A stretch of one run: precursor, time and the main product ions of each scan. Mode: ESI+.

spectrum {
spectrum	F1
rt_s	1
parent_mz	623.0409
| mass/charge | rel_int (%) |
| :--- | :--- |
| 289.9459 | 4 |
| 290.9283 | 5 |
| 331.9537 | 13 |
| 333.9479 | 4 |
| 351.9594 | 7 |
| 373.9625 | 5 |
| 393.9707 | 22 |
| 413.9776 | 13 |
| 415.9742 | 18 |
| 416.9626 | 4 |
| 455.9865 | 20 |
| 457.9814 | 8 |
| 475.9941 | 21 |
| 477.9903 | 43 |
| 478.9943 | 5 |
| 540.0059 | 100 |
| 541.0092 | 11 |
| 558.0161 | 29 |
| 623.0323 | 94 |
}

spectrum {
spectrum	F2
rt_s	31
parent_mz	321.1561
| mass/charge | rel_int (%) |
| :--- | :--- |
| 84.0790 | 4 |
| 86.0960 | 4 |
| 96.0440 | 2 |
| 119.0497 | 3 |
| 120.0801 | 6 |
| 136.0751 | 6 |
| 166.0841 | 2 |
| 171.0620 | 3 |
| 173.1279 | 2 |
| 201.0729 | 9 |
| 202.0730 | 3 |
| 319.1361 | 64 |
| 321.1519 | 100 |
}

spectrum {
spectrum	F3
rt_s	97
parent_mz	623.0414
| mass/charge | rel_int (%) |
| :--- | :--- |
| 269.9351 | 5 |
| 289.9418 | 5 |
| 331.9549 | 6 |
| 351.9603 | 4 |
| 353.9538 | 4 |
| 393.9697 | 15 |
| 413.9761 | 7 |
| 415.9747 | 11 |
| 455.9852 | 12 |
| 457.9799 | 6 |
| 475.9958 | 15 |
| 477.9908 | 37 |
| 540.0068 | 96 |
| 541.0085 | 7 |
| 558.0153 | 30 |
| 623.0322 | 100 |
}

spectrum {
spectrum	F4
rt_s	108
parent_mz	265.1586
| mass/charge | rel_int (%) |
| :--- | :--- |
| 89.9655 | 5 |
| 93.0684 | 15 |
| 103.0533 | 42 |
| 120.0805 | 100 |
| 121.0835 | 6 |
}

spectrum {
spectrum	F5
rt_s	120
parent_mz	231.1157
| mass/charge | rel_int (%) |
| :--- | :--- |
| 84.9599 | 9 |
| 115.0548 | 13 |
| 116.0585 | 7 |
| 117.0578 | 11 |
| 130.0627 | 17 |
| 132.0782 | 8 |
| 143.0736 | 100 |
| 144.0789 | 23 |
| 146.0592 | 10 |
| 154.0640 | 9 |
| 156.0797 | 15 |
| 157.0891 | 15 |
| 158.0953 | 29 |
| 159.0980 | 6 |
| 167.0733 | 18 |
| 168.0815 | 31 |
}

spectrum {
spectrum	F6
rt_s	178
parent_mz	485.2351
| mass/charge | rel_int (%) |
| :--- | :--- |
| 70.0634 | 10 |
| 110.0695 | 8 |
| 120.0797 | 13 |
| 122.0956 | 9 |
| 136.0754 | 8 |
| 180.1011 | 100 |
| 181.1087 | 39 |
| 182.1185 | 30 |
| 183.1212 | 11 |
| 220.0981 | 8 |
| 224.1037 | 8 |
| 244.1315 | 11 |
| 271.1780 | 14 |
| 284.1288 | 14 |
| 294.1470 | 20 |
| 295.1557 | 44 |
| 296.1612 | 14 |
| 298.1500 | 10 |
| 316.1740 | 22 |
| 317.1829 | 26 |
| 346.1813 | 12 |
| 350.1976 | 14 |
| 363.2072 | 33 |
| 406.2191 | 10 |
| 408.2029 | 12 |
| 423.2265 | 94 |
| 424.2326 | 17 |
| 425.2374 | 8 |
}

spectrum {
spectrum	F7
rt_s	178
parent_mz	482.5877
| mass/charge | rel_int (%) |
| :--- | :--- |
| 180.1017 | 6 |
| 181.1066 | 11 |
| 182.1124 | 3 |
| 294.1485 | 6 |
| 295.1542 | 7 |
| 296.1536 | 3 |
| 307.2007 | 4 |
| 316.1786 | 3 |
| 317.1891 | 4 |
| 350.1978 | 4 |
| 363.2066 | 4 |
| 405.2189 | 4 |
| 408.2040 | 6 |
| 423.2276 | 100 |
| 424.2321 | 18 |
}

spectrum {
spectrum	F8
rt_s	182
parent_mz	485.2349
| mass/charge | rel_int (%) |
| :--- | :--- |
| 122.0967 | 7 |
| 180.1019 | 33 |
| 181.1068 | 19 |
| 182.1179 | 21 |
| 244.1327 | 15 |
| 257.1664 | 6 |
| 271.1797 | 10 |
| 294.1477 | 27 |
| 295.1568 | 55 |
| 296.1634 | 19 |
| 298.1438 | 14 |
| 305.1873 | 9 |
| 316.1805 | 22 |
| 317.1839 | 14 |
| 329.1875 | 11 |
| 346.1827 | 8 |
| 350.1978 | 29 |
| 351.2043 | 6 |
| 363.2076 | 31 |
| 364.2087 | 11 |
| 405.2138 | 8 |
| 408.2047 | 21 |
| 421.2068 | 7 |
| 423.2282 | 100 |
| 424.2311 | 31 |
| 425.2383 | 6 |
| 439.2210 | 7 |
| 467.2165 | 11 |
}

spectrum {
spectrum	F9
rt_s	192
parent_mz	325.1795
| mass/charge | rel_int (%) |
| :--- | :--- |
| 83.0860 | 8 |
| 84.0780 | 9 |
| 112.9916 | 5 |
| 123.0645 | 7 |
| 124.0732 | 9 |
| 136.0740 | 100 |
| 137.0785 | 16 |
| 160.0840 | 4 |
| 164.0701 | 74 |
| 182.0777 | 5 |
| 205.1338 | 4 |
| 216.8923 | 4 |
}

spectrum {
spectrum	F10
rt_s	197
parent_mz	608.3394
| mass/charge | rel_int (%) |
| :--- | :--- |
| 209.0930 | 39 |
| 292.0954 | 100 |
| 442.2470 | 33 |
| 443.2116 | 32 |
| 467.6777 | 31 |
| 519.1044 | 34 |
| 552.0903 | 31 |
| 571.0480 | 36 |
| 592.7645 | 30 |
| 605.2220 | 37 |
| 606.2084 | 33 |
| 606.2997 | 38 |
}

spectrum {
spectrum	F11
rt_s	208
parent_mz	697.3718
| mass/charge | rel_int (%) |
| :--- | :--- |
| 261.0962 | 75 |
| 288.9255 | 100 |
| 303.1697 | 71 |
| 364.9457 | 76 |
| 387.0869 | 88 |
| 458.2635 | 79 |
| 611.7634 | 85 |
}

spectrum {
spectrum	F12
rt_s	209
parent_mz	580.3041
| mass/charge | rel_int (%) |
| :--- | :--- |
| 126.0883 | 5 |
| 151.0484 | 4 |
| 180.1012 | 15 |
| 181.1059 | 13 |
| 203.0801 | 5 |
| 274.1107 | 5 |
| 276.1198 | 100 |
| 278.1185 | 6 |
| 312.1881 | 5 |
| 468.0191 | 4 |
| 480.0700 | 5 |
}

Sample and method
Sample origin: Homo sapiens
MS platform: maXis
Preparation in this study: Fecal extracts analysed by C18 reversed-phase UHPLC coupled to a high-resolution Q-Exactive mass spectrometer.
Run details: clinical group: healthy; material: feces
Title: IBD Severity Part 2 Human Samples
